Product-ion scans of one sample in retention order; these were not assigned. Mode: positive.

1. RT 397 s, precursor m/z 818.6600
760.5864 (I=100)
184.0734 (I=17)
782.5701 (I=15)
764.5972 (I=10)
677.5515 (I=4)
769.5819 (I=3)
771.5946 (I=2)
763.5927 (I=2)
628.5433 (I=2)

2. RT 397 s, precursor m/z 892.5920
834.6024 (I=100)
760.5872 (I=70)
184.0737 (I=19)
818.6326 (I=17)
751.5635 (I=9)
782.5641 (I=4)
677.5526 (I=3)
764.5987 (I=3)

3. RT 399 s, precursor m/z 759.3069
184.0734 (I=100)
185.0775 (I=20)
722.5109 (I=15)
186.0780 (I=8)

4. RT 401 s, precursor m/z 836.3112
184.0732 (I=100)
185.0760 (I=39)
186.0776 (I=17)
651.5366 (I=15)
833.9423 (I=12)
786.6057 (I=6)
125.0001 (I=5)
828.6163 (I=4)

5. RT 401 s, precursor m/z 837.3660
184.0737 (I=100)
185.0765 (I=36)
186.0780 (I=22)
652.5406 (I=15)
834.9436 (I=7)
651.5404 (I=3)
124.9999 (I=2)

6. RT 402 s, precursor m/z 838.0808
184.0739 (I=100)
185.0767 (I=34)
186.0781 (I=23)
653.5483 (I=12)
652.5404 (I=12)
834.9485 (I=4)
187.0811 (I=4)
124.9999 (I=3)

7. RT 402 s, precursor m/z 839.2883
837.6135 (I=100)
184.0733 (I=19)
654.5507 (I=12)
185.0764 (I=8)
186.0779 (I=7)
653.5460 (I=7)
652.5374 (I=3)

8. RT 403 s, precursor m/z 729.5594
700.5281 (I=100)
337.2749 (I=60)
711.5963 (I=36)
364.2603 (I=28)
559.5112 (I=16)
549.5430 (I=15)
264.2694 (I=9)
265.2703 (I=7)
588.5331 (I=6)
531.5372 (I=4)
460.2848 (I=3)
266.2886 (I=3)
279.2681 (I=2)
313.2745 (I=2)
311.2568 (I=2)

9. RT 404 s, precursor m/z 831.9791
776.5635 (I=100)
635.5411 (I=43)
387.2889 (I=20)
390.2772 (I=7)
760.5875 (I=6)
649.5172 (I=5)
773.5103 (I=4)
184.0732 (I=3)

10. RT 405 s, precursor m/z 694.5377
264.2698 (I=100)
520.5121 (I=63)
579.5349 (I=43)
282.2796 (I=13)
252.2688 (I=11)
694.5384 (I=10)
538.5204 (I=8)
502.5020 (I=8)
490.4973 (I=3)

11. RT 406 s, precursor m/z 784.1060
627.5370 (I=100)
762.5921 (I=97)
768.5619 (I=77)
184.0741 (I=10)
726.5513 (I=4)
385.2812 (I=4)
579.5394 (I=3)
577.5250 (I=3)

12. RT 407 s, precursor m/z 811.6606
184.0731 (I=100)
185.0755 (I=25)
809.0217 (I=14)
125.0000 (I=5)
184.9608 (I=4)
524.3733 (I=3)
525.3742 (I=3)
86.0974 (I=2)

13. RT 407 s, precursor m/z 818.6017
811.6064 (I=100)
184.0732 (I=72)
185.0762 (I=14)
818.6021 (I=10)
760.5820 (I=9)
677.5491 (I=3)
125.0006 (I=3)

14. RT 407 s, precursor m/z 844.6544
811.6066 (I=100)
786.6022 (I=67)
184.0733 (I=35)
760.5843 (I=28)
818.6082 (I=21)
844.6499 (I=20)
677.5469 (I=9)
703.5661 (I=5)

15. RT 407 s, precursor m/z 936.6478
936.6515 (I=100)
860.6182 (I=51)
184.0737 (I=23)
786.6012 (I=20)
811.6039 (I=18)
760.5912 (I=4)
818.6036 (I=3)
844.6440 (I=3)
844.5942 (I=2)
703.5630 (I=2)
919.5116 (I=1)
793.5579 (I=1)
652.5439 (I=1)

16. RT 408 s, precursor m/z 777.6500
774.6008 (I=100)
777.6469 (I=91)
184.0727 (I=51)
719.5743 (I=9)
522.5130 (I=8)
636.5449 (I=3)
383.2545 (I=3)
774.5236 (I=2)
388.2973 (I=2)
387.2885 (I=2)

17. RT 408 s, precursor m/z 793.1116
652.5378 (I=100)
651.5338 (I=95)
341.3056 (I=4)
354.2797 (I=2)
777.6471 (I=2)
650.4616 (I=2)
385.2740 (I=2)

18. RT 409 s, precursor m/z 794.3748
653.5410 (I=100)
652.5389 (I=72)
651.5347 (I=39)
655.2139 (I=5)
792.0283 (I=3)
342.3096 (I=3)
341.3062 (I=2)

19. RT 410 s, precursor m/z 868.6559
810.6014 (I=100)
862.6334 (I=56)
868.6559 (I=25)
184.0727 (I=17)
832.5844 (I=5)
727.5662 (I=3)
814.5374 (I=2)

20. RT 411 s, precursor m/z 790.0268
738.5433 (I=100)
361.2751 (I=32)
378.2803 (I=17)
649.5193 (I=14)
605.5524 (I=13)
597.5333 (I=9)
184.0753 (I=8)
630.5099 (I=5)
747.4977 (I=5)
285.2432 (I=3)
484.2876 (I=3)
186.0773 (I=2)
623.5077 (I=2)

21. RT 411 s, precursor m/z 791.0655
738.5504 (I=100)
649.5222 (I=51)
605.5527 (I=46)
650.5236 (I=23)
651.5406 (I=21)
747.4958 (I=18)
361.2749 (I=18)
184.0737 (I=15)
606.5538 (I=14)
378.2798 (I=12)
748.4948 (I=10)
734.5739 (I=9)
627.5347 (I=7)
164.0087 (I=6)
597.5353 (I=6)
630.5071 (I=6)
186.0808 (I=4)
597.5114 (I=4)

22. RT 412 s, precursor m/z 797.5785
797.5878 (I=100)
608.5715 (I=66)
791.5451 (I=52)
790.5385 (I=44)
628.5399 (I=18)
656.5562 (I=17)
738.5479 (I=17)
650.5227 (I=10)
649.5167 (I=8)
654.5465 (I=7)
607.5680 (I=7)
605.5552 (I=7)
651.5394 (I=7)
606.5568 (I=6)
789.6154 (I=6)
184.0732 (I=5)
655.5532 (I=4)
780.5801 (I=4)

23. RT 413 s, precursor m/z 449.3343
429.3731 (I=100)
59.0629 (I=35)
165.0917 (I=34)
191.1078 (I=9)
163.1103 (I=8)
219.1389 (I=5)
149.0945 (I=4)
177.0914 (I=4)
201.1305 (I=4)
275.2060 (I=3)
373.3193 (I=3)
205.1286 (I=3)
373.3117 (I=2)
175.1072 (I=2)

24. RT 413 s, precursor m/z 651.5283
651.5380 (I=100)
429.3709 (I=40)
299.0629 (I=27)
536.1642 (I=27)
519.1439 (I=9)
503.1124 (I=7)
165.0907 (I=5)
167.0539 (I=5)
449.3441 (I=5)
415.0301 (I=4)
344.9705 (I=3)
359.0335 (I=2)
341.2989 (I=2)
131.0851 (I=2)
283.0283 (I=2)
428.0045 (I=2)
239.0941 (I=2)
119.0835 (I=2)

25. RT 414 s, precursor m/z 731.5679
385.2751 (I=100)
386.2786 (I=65)
184.0734 (I=30)
714.5221 (I=21)
696.5034 (I=15)
713.5200 (I=9)
311.2386 (I=7)
695.5045 (I=7)
293.2266 (I=6)
312.2399 (I=4)
720.5978 (I=3)
294.2296 (I=3)
131.0852 (I=2)
145.1011 (I=2)
227.1801 (I=2)
159.1160 (I=2)
171.1158 (I=2)

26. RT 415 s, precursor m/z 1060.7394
848.6208 (I=100)
184.0730 (I=14)
1060.7365 (I=11)

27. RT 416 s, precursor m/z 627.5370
262.2542 (I=100)
546.5257 (I=79)
627.5348 (I=79)
280.2635 (I=14)
564.5327 (I=12)
528.5153 (I=9)
341.3045 (I=9)
250.2537 (I=8)
516.5179 (I=3)

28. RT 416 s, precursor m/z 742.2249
627.5366 (I=100)
546.5258 (I=42)
262.2521 (I=26)
341.3077 (I=14)
564.5312 (I=5)
528.5152 (I=5)
280.2668 (I=4)
250.2511 (I=2)

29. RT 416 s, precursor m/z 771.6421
627.5385 (I=100)
630.5469 (I=44)
341.3074 (I=22)
628.5413 (I=9)
629.5432 (I=8)
768.5616 (I=4)
184.0734 (I=3)
395.3143 (I=2)
330.2809 (I=2)

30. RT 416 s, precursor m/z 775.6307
771.5742 (I=100)
630.5491 (I=94)
184.0743 (I=75)
627.5413 (I=41)
628.5378 (I=21)
629.5414 (I=18)
185.0772 (I=11)
342.3132 (I=5)
341.3088 (I=4)
343.3144 (I=4)
773.1403 (I=2)

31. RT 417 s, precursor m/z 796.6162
655.5599 (I=100)
776.6057 (I=52)
775.6089 (I=38)
654.5571 (I=13)
184.0741 (I=9)
653.5557 (I=8)
413.3083 (I=5)
771.5751 (I=4)
635.5461 (I=3)

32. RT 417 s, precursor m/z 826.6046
818.6113 (I=100)
760.5902 (I=46)
796.5801 (I=41)
655.5506 (I=35)
826.6122 (I=31)
184.0739 (I=23)
677.5494 (I=18)
768.5564 (I=11)
627.5378 (I=10)
776.5824 (I=4)
775.6063 (I=4)
776.6180 (I=3)
654.5502 (I=3)
633.5786 (I=3)

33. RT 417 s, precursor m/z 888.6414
818.6038 (I=100)
888.6514 (I=94)
627.5383 (I=49)
826.6208 (I=48)
760.5869 (I=35)
768.5570 (I=34)
655.5645 (I=27)
796.5762 (I=27)
855.6570 (I=17)
184.0732 (I=17)
677.5475 (I=12)
796.6185 (I=10)
775.6166 (I=4)
341.3059 (I=4)
855.5822 (I=3)
633.5991 (I=3)
654.5494 (I=3)
776.6242 (I=2)

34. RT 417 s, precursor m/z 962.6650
962.6666 (I=100)
888.6520 (I=27)
818.6065 (I=19)
184.0735 (I=18)
826.6131 (I=8)
627.5356 (I=7)
768.5549 (I=7)
796.5834 (I=6)
760.5897 (I=6)
655.5597 (I=4)
855.6526 (I=3)
888.5071 (I=2)
677.5554 (I=2)
888.7531 (I=1)
776.6000 (I=1)

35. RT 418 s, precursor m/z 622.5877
586.5172 (I=100)
622.5875 (I=60)
546.5257 (I=21)
59.0631 (I=20)
262.2524 (I=10)

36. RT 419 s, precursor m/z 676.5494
313.2750 (I=100)
364.2630 (I=52)
622.5914 (I=31)
535.5100 (I=31)
586.5174 (I=24)
285.2437 (I=12)
392.2907 (I=9)
436.2836 (I=6)
546.5261 (I=6)
279.2688 (I=5)
658.5182 (I=4)
266.2851 (I=3)
257.2483 (I=2)

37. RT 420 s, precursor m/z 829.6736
790.5414 (I=100)
746.6041 (I=37)
790.6306 (I=35)
734.5722 (I=20)
649.5220 (I=20)
605.5514 (I=14)
829.6713 (I=12)
184.0739 (I=11)
771.6126 (I=11)
747.4915 (I=9)
627.5326 (I=3)

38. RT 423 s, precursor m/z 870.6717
762.6043 (I=100)
184.0740 (I=96)
812.6215 (I=18)
524.3724 (I=5)
125.0003 (I=5)
579.5344 (I=3)
729.5890 (I=2)
510.3611 (I=2)

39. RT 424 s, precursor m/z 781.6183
702.5457 (I=100)
339.2907 (I=62)
364.2616 (I=25)
313.2738 (I=23)
561.5274 (I=21)
390.2791 (I=10)
722.5522 (I=5)
266.2855 (I=3)
684.5365 (I=3)
279.2683 (I=3)
598.5538 (I=3)
462.3036 (I=2)

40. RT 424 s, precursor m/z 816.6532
816.6445 (I=100)
781.6027 (I=66)
702.5427 (I=53)
760.5820 (I=50)
184.0737 (I=23)
339.2912 (I=15)
722.5493 (I=10)
561.5254 (I=9)
364.2621 (I=5)
598.5557 (I=5)
313.2747 (I=4)
478.3293 (I=3)
506.3606 (I=2)
390.2785 (I=2)
387.2786 (I=2)
631.5607 (I=2)
684.5165 (I=2)
800.5599 (I=2)

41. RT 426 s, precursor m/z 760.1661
184.0738 (I=100)
574.5201 (I=68)
185.0769 (I=7)
639.6340 (I=6)
682.5446 (I=5)
337.2751 (I=2)

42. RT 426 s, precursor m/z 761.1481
184.0738 (I=100)
574.5142 (I=22)
759.6384 (I=12)
185.0761 (I=11)

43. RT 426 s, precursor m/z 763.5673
184.0736 (I=100)
185.0759 (I=36)
761.1749 (I=17)
760.6192 (I=8)
761.6049 (I=7)
125.0002 (I=6)
184.9623 (I=5)
184.8568 (I=3)
525.3745 (I=3)
86.0979 (I=3)
580.5399 (I=2)
524.3726 (I=2)

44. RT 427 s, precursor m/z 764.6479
184.0735 (I=100)
185.0764 (I=34)
186.0780 (I=13)
762.1740 (I=7)
579.5359 (I=4)
125.0001 (I=2)

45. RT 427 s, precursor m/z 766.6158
764.6102 (I=100)
184.0735 (I=47)
766.6144 (I=45)
185.0767 (I=15)
186.0779 (I=8)

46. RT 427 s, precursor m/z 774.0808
764.6094 (I=100)
766.6125 (I=96)
184.0741 (I=23)
185.0762 (I=8)
186.0784 (I=7)
763.6093 (I=4)
762.6010 (I=2)
766.5341 (I=2)

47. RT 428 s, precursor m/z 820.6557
762.6025 (I=100)
679.5680 (I=48)
788.6189 (I=38)
184.0738 (I=35)

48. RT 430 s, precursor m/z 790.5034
184.0733 (I=100)
185.0760 (I=44)
186.0777 (I=23)
788.1058 (I=12)
125.0001 (I=4)
785.6491 (I=4)
525.3746 (I=2)

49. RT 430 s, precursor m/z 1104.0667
790.6266 (I=100)
184.0737 (I=36)
185.0765 (I=13)
186.0786 (I=6)

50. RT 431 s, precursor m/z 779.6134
638.5605 (I=100)
637.5578 (I=47)
387.2898 (I=5)
388.2928 (I=3)
392.2936 (I=2)

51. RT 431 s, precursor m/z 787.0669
638.5620 (I=100)
779.5810 (I=68)
184.0739 (I=10)
637.5560 (I=8)
388.2938 (I=3)
387.2899 (I=3)

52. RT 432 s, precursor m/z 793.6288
793.6227 (I=100)
652.5400 (I=70)
638.5595 (I=59)
779.5811 (I=43)
786.6555 (I=29)
184.0736 (I=19)
787.6432 (I=15)
788.6198 (I=7)
186.0788 (I=6)
185.0779 (I=6)
637.5603 (I=4)
651.5362 (I=4)
187.0799 (I=2)
784.5865 (I=2)

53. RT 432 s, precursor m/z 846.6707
788.6180 (I=100)
846.6720 (I=23)
184.0740 (I=12)
793.6296 (I=6)
652.5400 (I=4)

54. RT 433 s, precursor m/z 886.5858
866.6556 (I=100)
788.6183 (I=84)
886.5881 (I=39)
846.6718 (I=10)
184.0741 (I=10)
810.6042 (I=3)

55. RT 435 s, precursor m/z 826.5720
811.6194 (I=100)
826.5787 (I=65)
184.0738 (I=14)
752.5297 (I=14)
628.5394 (I=9)
767.5012 (I=7)
606.5554 (I=3)

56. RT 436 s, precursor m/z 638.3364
515.4133 (I=100)
621.3107 (I=62)
329.2163 (I=53)
143.0157 (I=47)
532.4432 (I=22)
565.2450 (I=17)
449.3412 (I=16)
161.0291 (I=8)
347.2189 (I=6)
509.1694 (I=6)
453.1165 (I=5)
335.1816 (I=5)
509.2018 (I=4)
223.0484 (I=3)
532.3519 (I=2)
115.0221 (I=2)

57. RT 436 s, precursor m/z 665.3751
621.3119 (I=100)
515.4119 (I=96)
605.3176 (I=81)
623.3298 (I=81)
658.5391 (I=38)
329.2174 (I=33)
532.4380 (I=29)
638.3332 (I=28)
665.3726 (I=25)
339.2884 (I=24)
567.2596 (I=24)
509.1848 (I=20)
565.2463 (I=19)
335.1750 (I=15)
279.1172 (I=14)
271.2069 (I=13)
215.1413 (I=12)
449.3293 (I=11)

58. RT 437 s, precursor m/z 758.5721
752.5622 (I=100)
361.2752 (I=77)
758.5784 (I=57)
392.2929 (I=44)
611.5418 (I=24)
740.6276 (I=17)
294.3153 (I=7)
184.0739 (I=7)
413.3067 (I=6)
307.3006 (I=6)
734.5543 (I=4)
385.2749 (I=4)
484.2834 (I=4)
203.1810 (I=4)
578.5771 (I=4)
466.3277 (I=4)
269.2284 (I=4)
741.5499 (I=3)

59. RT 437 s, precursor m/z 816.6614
814.6341 (I=100)
184.0735 (I=79)
185.0764 (I=10)
186.0778 (I=4)
814.0330 (I=2)

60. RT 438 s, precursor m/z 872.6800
864.6481 (I=100)
814.6324 (I=31)
184.0736 (I=20)
862.6288 (I=13)
872.6923 (I=10)

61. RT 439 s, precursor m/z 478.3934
88.1132 (I=100)
478.3909 (I=31)
366.2635 (I=30)
337.2136 (I=13)
279.1038 (I=5)
366.2954 (I=4)
337.2444 (I=3)
461.2775 (I=2)
461.3282 (I=2)
167.9939 (I=2)
366.1926 (I=2)

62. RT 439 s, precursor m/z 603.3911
478.3945 (I=100)
337.2158 (I=62)
366.2673 (I=49)
461.3116 (I=34)
478.3674 (I=19)
478.2611 (I=17)
478.4280 (I=15)
366.2432 (I=14)
279.0887 (I=12)
478.4525 (I=10)
137.1330 (I=8)
478.2170 (I=8)
478.3031 (I=8)
405.2352 (I=7)
478.3256 (I=6)
461.2669 (I=6)
366.3055 (I=5)
337.2737 (I=5)

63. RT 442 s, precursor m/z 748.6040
607.5593 (I=100)
624.6064 (I=60)
606.5570 (I=14)
605.5525 (I=9)
184.0733 (I=7)
548.5422 (I=3)

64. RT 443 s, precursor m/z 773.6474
631.5692 (I=100)
632.5721 (I=93)
184.0734 (I=21)
756.5754 (I=7)
748.5936 (I=2)

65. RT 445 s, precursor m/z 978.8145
663.4974 (I=100)
588.5337 (I=78)
679.4706 (I=69)
978.8151 (I=52)
413.2673 (I=14)
679.3702 (I=6)

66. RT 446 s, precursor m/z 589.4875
549.4885 (I=100)
313.2734 (I=66)
311.2580 (I=47)
584.5271 (I=38)
567.5053 (I=5)
587.6655 (I=3)
339.2919 (I=3)
584.4738 (I=3)
285.2446 (I=2)

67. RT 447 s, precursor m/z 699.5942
658.5418 (I=100)
313.2749 (I=72)
623.5051 (I=33)
641.5165 (I=25)
385.2740 (I=14)
59.0630 (I=12)
311.2377 (I=8)
589.5375 (I=8)
293.2253 (I=6)
601.5195 (I=5)
579.5369 (I=3)
227.1814 (I=2)

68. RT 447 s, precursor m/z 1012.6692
1012.6799 (I=100)
658.5383 (I=30)
699.5649 (I=18)
699.4966 (I=16)
313.2745 (I=11)
623.5015 (I=8)
641.5131 (I=6)
829.6126 (I=6)
953.6135 (I=5)
601.5188 (I=5)
579.5349 (I=3)
953.5812 (I=3)
385.2757 (I=2)
589.5422 (I=2)
699.6525 (I=2)
311.2335 (I=1)

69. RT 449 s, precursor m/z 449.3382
59.0626 (I=100)
449.3407 (I=20)
366.2650 (I=17)
313.2711 (I=7)
337.2098 (I=6)
279.0978 (I=3)
149.0239 (I=2)
205.0831 (I=2)

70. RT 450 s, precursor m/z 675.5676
639.4972 (I=100)
675.5677 (I=64)
650.6229 (I=56)
59.0627 (I=33)
574.5646 (I=3)

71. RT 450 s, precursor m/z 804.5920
802.6243 (I=100)
804.5979 (I=67)
742.5063 (I=14)
184.0732 (I=13)
413.3044 (I=12)
684.5581 (I=7)
639.4963 (I=7)
759.5328 (I=7)
675.5735 (I=7)
392.2938 (I=5)
650.6257 (I=5)
802.5304 (I=4)
339.2906 (I=3)
663.5649 (I=3)
746.5134 (I=3)
748.5336 (I=3)
725.5333 (I=3)
385.2747 (I=2)

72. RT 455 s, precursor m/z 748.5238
663.4529 (I=100)
495.2649 (I=95)
551.3294 (I=89)
607.3892 (I=87)
685.4351 (I=86)
726.5428 (I=85)
184.0732 (I=81)
439.2039 (I=20)
683.5018 (I=15)
383.1423 (I=4)
385.2747 (I=4)
86.0728 (I=4)
666.4620 (I=3)

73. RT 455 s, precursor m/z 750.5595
750.5587 (I=100)
748.6246 (I=14)
88.1136 (I=10)
663.4510 (I=3)
184.0738 (I=3)
726.5411 (I=2)
607.3895 (I=2)
685.4355 (I=2)
551.3318 (I=2)
495.2672 (I=2)
748.5162 (I=2)
748.1689 (I=1)

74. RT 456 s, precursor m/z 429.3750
429.3769 (I=100)
165.0919 (I=32)
163.1105 (I=11)
149.0946 (I=8)
219.1376 (I=7)
59.0627 (I=5)
187.1109 (I=4)
205.1259 (I=4)
57.0710 (I=3)
191.1069 (I=3)
137.0991 (I=3)
137.1315 (I=3)
201.1306 (I=3)
165.1119 (I=2)
205.1135 (I=2)
189.1293 (I=1)
289.2190 (I=1)
215.1483 (I=1)

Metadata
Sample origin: Mus musculus
Genotype: Abca1/Abcg1 double knockout, rod specific
Time: 1 year old
Material: retinal tissue
Study: Metabolomics Workbench ST000682 - GNPS - Retinal tissue knockout to study efflux of cholesterol (AGCA1/G1 double KO - TY and LysM cre) - part II
Keywords: Metabolomics Workbench, ST000682, MS analysis
